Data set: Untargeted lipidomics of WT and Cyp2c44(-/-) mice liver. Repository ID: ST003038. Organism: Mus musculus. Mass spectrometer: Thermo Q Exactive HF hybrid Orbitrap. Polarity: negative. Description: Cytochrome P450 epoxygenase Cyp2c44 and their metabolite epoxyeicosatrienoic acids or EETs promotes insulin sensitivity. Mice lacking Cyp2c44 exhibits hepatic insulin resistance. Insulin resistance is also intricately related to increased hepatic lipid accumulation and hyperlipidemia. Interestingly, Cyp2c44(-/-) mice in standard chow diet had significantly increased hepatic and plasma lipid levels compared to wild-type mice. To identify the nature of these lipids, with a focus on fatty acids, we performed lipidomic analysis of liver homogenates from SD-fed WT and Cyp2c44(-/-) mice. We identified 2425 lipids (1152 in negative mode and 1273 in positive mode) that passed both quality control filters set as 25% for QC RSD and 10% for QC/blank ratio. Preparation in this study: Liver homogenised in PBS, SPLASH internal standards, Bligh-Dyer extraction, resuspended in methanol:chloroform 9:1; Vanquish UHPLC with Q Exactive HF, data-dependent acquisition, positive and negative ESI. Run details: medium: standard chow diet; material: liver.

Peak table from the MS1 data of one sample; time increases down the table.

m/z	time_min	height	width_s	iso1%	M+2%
665.377	1.83	1.2e5	14	-	-
525.233	1.83	1.2e5	5	-	-
499.308	1.85	1.3e6	6	33	-
471.202	1.85	1.6e5	7	-	-
556.263	1.85	1.4e5	5	-	-
259.155	1.85	1.2e5	7	-	-
415.216	1.87	3.9e5	5	-	-
472.262	1.87	1.4e5	6	-	-
581.278	1.87	1.3e5	6	-	-
580.263	1.87	1.1e5	8	-	-
311.188	1.89	6.0e5	6	-	-
473.258	1.89	3.5e5	5	-	-
226.967	1.89	2.7e5	54	-	-
267.161	1.89	1.5e5	14	-	-
326.207	1.89	1.3e5	6	-	-
272.960	1.91	1.2e6	26	27	27
439.235	1.91	1.0e6	6	24	-
269.176	1.91	4.9e5	14	-	-
213.150	1.91	3.7e5	8	-	-
386.940	1.91	1.7e5	22	-	-
513.249	1.91	1.6e5	6	-	-
340.947	1.91	1.2e5	35	-	-
478.276	1.91	1.2e5	7	-	-
271.192	1.93	5.3e5	11	-	-
313.203	1.93	4.1e5	11	-	-
531.299	1.93	3.7e5	11	-	-
533.297	1.93	2.5e5	13	-	-
275.151	1.93	1.4e5	11	-	-
337.203	1.93	1.3e5	7	-	-
501.324	1.95	1.0e6	8	31	-
453.174	1.95	1.8e5	7	-	-
369.157	1.97	1.2e6	6	-	-
449.196	1.97	1.3e5	10	-	-
253.145	1.99	1.5e6	5	-	-
447.189	1.99	4.5e5	5	-	-
351.183	1.99	2.4e5	7	-	-
363.195	1.99	2.0e5	6	-	-
476.250	1.99	1.5e5	11	-	-
251.129	1.99	1.1e5	8	-	-
353.235	2.01	1.3e6	6	22	-
391.214	2.01	1.1e6	5	-	-
309.208	2.01	7.6e5	6	21	-
285.208	2.01	7.3e5	6	-	-
423.203	2.01	6.7e5	5	-	-
281.177	2.01	6.3e5	5	-	-
351.219	2.01	6.0e5	6	-	-
373.224	2.01	5.3e5	10	-	-
343.214	2.01	5.2e5	26	-	-
399.240	2.01	5.0e5	24	-	-
383.245	2.01	4.6e5	11	-	-
457.282	2.01	4.4e5	6	-	-
429.250	2.01	4.2e5	35	-	-
355.214	2.01	4.1e5	8	-	-
537.255	2.01	4.1e5	6	-	-
349.203	2.01	3.4e5	11	-	-
455.266	2.01	3.4e5	13	-	-
485.276	2.01	3.3e5	26	-	-
411.240	2.01	3.3e5	6	-	-
339.219	2.01	3.2e5	11	-	-
469.281	2.01	3.1e5	6	-	-
301.203	2.01	2.8e5	6	-	-
381.229	2.01	2.8e5	12	-	-
529.301	2.01	2.8e5	24	-	-
425.256	2.01	2.7e5	13	-	-
527.287	2.01	2.6e5	25	-	-
573.328	2.01	2.4e5	18	-	-
601.323	2.01	2.3e5	18	-	-
483.260	2.01	2.3e5	25	-	-
319.192	2.01	2.2e5	6	-	-
497.275	2.01	2.2e5	8	-	-
511.290	2.01	2.2e5	7	-	-
580.327	2.01	2.1e5	8	-	-
387.240	2.01	2.1e5	23	-	-
555.280	2.01	2.1e5	20	-	-
585.328	2.01	2.0e5	7	-	-
287.224	2.01	2.0e5	5	-	-
395.245	2.01	2.0e5	10	-	-
615.339	2.01	2.0e5	16	-	-
587.344	2.01	1.9e5	8	-	-
207.103	2.01	1.9e5	10	-	-
555.317	2.01	1.9e5	6	-	-
525.307	2.01	1.9e5	5	-	-
575.344	2.01	1.9e5	18	-	-
511.254	2.01	1.8e5	19	-	-
645.351	2.01	1.7e5	12	-	-
617.354	2.01	1.7e5	17	-	-
445.282	2.01	1.6e5	10	-	-
703.356	2.01	1.6e5	18	-	-
227.166	2.01	1.6e5	5	-	-
390.214	2.01	1.5e5	5	-	-
423.240	2.01	1.5e5	7	-	-
525.270	2.01	1.5e5	11	-	-
659.366	2.01	1.5e5	8	-	-
279.125	2.01	1.5e5	7	-	-
489.307	2.01	1.5e5	6	-	-
421.224	2.01	1.4e5	12	-	-
533.333	2.01	1.4e5	6	-	-
705.371	2.01	1.4e5	16	-	-
589.361	2.01	1.4e5	10	-	-
689.376	2.01	1.3e5	6	-	-
643.335	2.01	1.2e5	7	-	-
647.365	2.01	1.2e5	14	-	-
477.308	2.01	1.2e5	6	-	-
467.265	2.01	1.2e5	7	-	-
649.381	2.01	1.1e5	8	-	-
504.283	2.01	1.1e5	6	-	-
311.224	2.03	1.5e6	5	19	-
327.219	2.03	1.4e6	6	21	-
359.224	2.03	1.3e6	5	-	-
283.192	2.03	1.2e6	6	19	-
341.162	2.03	1.0e6	7	17	-
375.219	2.03	9.5e5	10	23	-
341.234	2.03	8.4e5	5	22	-
309.172	2.03	8.2e5	5	-	-
540.274	2.03	8.1e5	6	-	-
385.261	2.03	7.4e5	5	-	-
357.229	2.03	6.9e5	5	-	-
379.250	2.03	6.8e5	5	-	-
443.266	2.03	6.4e5	6	-	-
313.240	2.03	6.4e5	5	-	-
335.224	2.03	6.2e5	5	-	-
297.208	2.03	6.2e5	5	-	-
355.250	2.03	6.1e5	5	-	-
397.224	2.03	6.1e5	6	24	-
367.214	2.03	6.0e5	6	-	-
373.203	2.03	5.6e5	6	-	-
295.156	2.03	5.6e5	5	-	-
413.256	2.03	5.4e5	6	-	-
397.261	2.03	5.1e5	6	-	-
323.188	2.03	4.8e5	5	-	-
357.157	2.03	4.6e5	6	-	-
325.167	2.03	4.5e5	6	-	-
431.266	2.03	4.4e5	6	-	-
295.192	2.03	4.2e5	5	-	-
399.276	2.03	4.1e5	5	-	-
628.325	2.03	4.1e5	5	52	-
369.229	2.03	4.1e5	7	-	-
339.182	2.03	3.9e5	6	-	-
441.287	2.03	3.9e5	5	-	-
427.271	2.03	3.8e5	6	-	-
527.324	2.03	3.7e5	5	-	-
385.225	2.03	3.6e5	27	-	-
415.271	2.03	3.4e5	6	-	-
343.250	2.03	3.4e5	6	-	-
487.292	2.03	3.4e5	13	-	-
371.245	2.03	3.2e5	6	-	-
439.271	2.03	3.1e5	6	-	-
471.297	2.03	3.1e5	6	-	-
333.208	2.03	3.0e5	6	-	-
441.250	2.03	3.0e5	24	-	-
485.329	2.03	2.8e5	6	-	-
501.307	2.03	2.7e5	6	-	-
513.306	2.03	2.7e5	7	-	-
357.208	2.03	2.7e5	4	-	-
401.256	2.03	2.6e5	21	-	-
543.318	2.03	2.5e5	10	-	-
407.170	2.03	2.5e5	5	-	-
515.323	2.03	2.5e5	8	-	-
291.161	2.03	2.4e5	6	-	-
478.194	2.03	2.4e5	6	-	-
483.296	2.03	2.4e5	5	-	-
357.266	2.03	2.4e5	7	-	-
247.134	2.03	2.4e5	7	-	-
541.303	2.03	2.3e5	7	-	-
557.333	2.03	2.3e5	6	-	-
409.149	2.03	2.2e5	6	-	-
459.298	2.03	2.2e5	6	-	-
257.176	2.03	2.1e5	5	-	-
599.344	2.03	2.0e5	7	-	-
369.266	2.03	2.0e5	4	-	-
571.312	2.03	2.0e5	17	-	-
425.144	2.03	1.9e5	4	-	-
545.333	2.03	1.9e5	7	-	-
455.155	2.03	1.8e5	13	-	-
571.349	2.03	1.8e5	7	-	-
613.321	2.03	1.7e5	10	-	-
467.228	2.03	1.6e5	19	-	-
299.224	2.03	1.6e5	5	-	-
460.257	2.03	1.6e5	4	-	-
423.165	2.03	1.4e5	6	-	-
404.157	2.03	1.4e5	11	-	-
657.350	2.03	1.3e5	5	-	-
583.311	2.03	1.3e5	6	-	-
661.380	2.03	1.3e5	10	-	-
439.159	2.03	1.2e5	8	-	-
265.149	2.05	1.6e5	5	-	-
223.135	2.07	6.5e5	20	15	-
206.973	2.09	1.2e5	39	-	-
219.846	2.13	3.6e5	12	-	-
215.869	2.13	2.9e5	14	-	-
265.852	2.13	2.2e5	14	-	-
267.849	2.13	1.5e5	12	-	-
221.843	2.15	2.2e5	14	-	-
209.834	2.15	1.9e5	14	-	-
217.866	2.15	1.8e5	12	-	-
256.823	2.15	1.5e5	12	-	-
253.828	2.15	1.3e5	14	-	-
315.834	2.15	1.1e5	12	-	-
259.817	2.17	7.1e5	14	-	-
205.840	2.17	6.5e5	11	-	-
